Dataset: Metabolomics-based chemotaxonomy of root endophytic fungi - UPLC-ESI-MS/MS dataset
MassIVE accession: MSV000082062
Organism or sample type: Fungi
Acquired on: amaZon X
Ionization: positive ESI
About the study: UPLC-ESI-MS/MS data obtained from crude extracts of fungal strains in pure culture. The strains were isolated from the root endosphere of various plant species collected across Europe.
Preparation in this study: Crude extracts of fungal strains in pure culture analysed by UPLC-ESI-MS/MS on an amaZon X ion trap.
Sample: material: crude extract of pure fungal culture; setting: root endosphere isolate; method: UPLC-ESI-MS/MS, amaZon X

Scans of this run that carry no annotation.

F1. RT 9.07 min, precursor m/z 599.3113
309.114 (13)
327.236 (12)
537.226 (16)
555.225 (55)
579.244 (22)
580.166 (84)
581.206 (100)
582.108 (12)
582.288 (11)
582.969 (28)

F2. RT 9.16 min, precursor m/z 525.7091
489.243 (35)
490.292 (13)
491.270 (10)
493.030 (10)
499.003 (27)
506.099 (8)
507.270 (100)
508.295 (29)
509.301 (16)
509.984 (21)

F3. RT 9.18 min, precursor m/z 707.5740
318.300 (8)
506.119 (3)
524.069 (12)
525.155 (4)
671.082 (10)
672.121 (5)
688.145 (11)
689.144 (100)
690.113 (38)
691.144 (14)

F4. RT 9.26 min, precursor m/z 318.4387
211.209 (1)
235.260 (2)
252.262 (3)
264.272 (4)
265.229 (8)
270.256 (7)
282.252 (61)
283.214 (12)
300.275 (100)
301.280 (24)

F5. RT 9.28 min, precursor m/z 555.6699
306.989 (100)
511.013 (39)
511.250 (55)
512.287 (34)
513.017 (80)
527.047 (92)
528.969 (47)
537.218 (63)
538.112 (40)
538.983 (90)

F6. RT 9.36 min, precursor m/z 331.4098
187.182 (8)
189.155 (17)
191.115 (6)
203.125 (6)
221.107 (6)
277.177 (9)
295.174 (64)
296.158 (16)
313.182 (100)
314.173 (21)

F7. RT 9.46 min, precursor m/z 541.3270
485.079 (32)
486.020 (6)
498.034 (8)
499.014 (100)
499.993 (27)
501.035 (8)
513.014 (99)
513.997 (29)
522.993 (6)
525.986 (11)

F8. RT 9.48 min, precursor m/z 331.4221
167.162 (4)
189.167 (17)
191.115 (10)
199.061 (4)
203.175 (5)
277.198 (7)
295.168 (64)
296.161 (13)
313.147 (100)
314.183 (23)

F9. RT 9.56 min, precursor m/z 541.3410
485.025 (30)
497.035 (15)
499.018 (100)
500.016 (31)
513.013 (81)
513.985 (24)
522.999 (78)
524.046 (30)
525.041 (16)
525.991 (11)

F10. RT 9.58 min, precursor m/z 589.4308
299.014 (3)
344.097 (3)
539.091 (3)
543.086 (3)
557.045 (19)
558.069 (4)
561.069 (6)
571.054 (100)
572.023 (28)
573.048 (9)

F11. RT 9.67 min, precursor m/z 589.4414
527.164 (14)
528.108 (5)
544.083 (4)
557.061 (16)
558.023 (4)
559.009 (4)
570.159 (9)
571.065 (100)
572.035 (34)
573.014 (7)

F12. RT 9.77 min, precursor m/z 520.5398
184.034 (100)
185.016 (6)
186.110 (1)
348.247 (1)
483.224 (1)
483.431 (1)
502.320 (83)
503.240 (14)
504.247 (1)
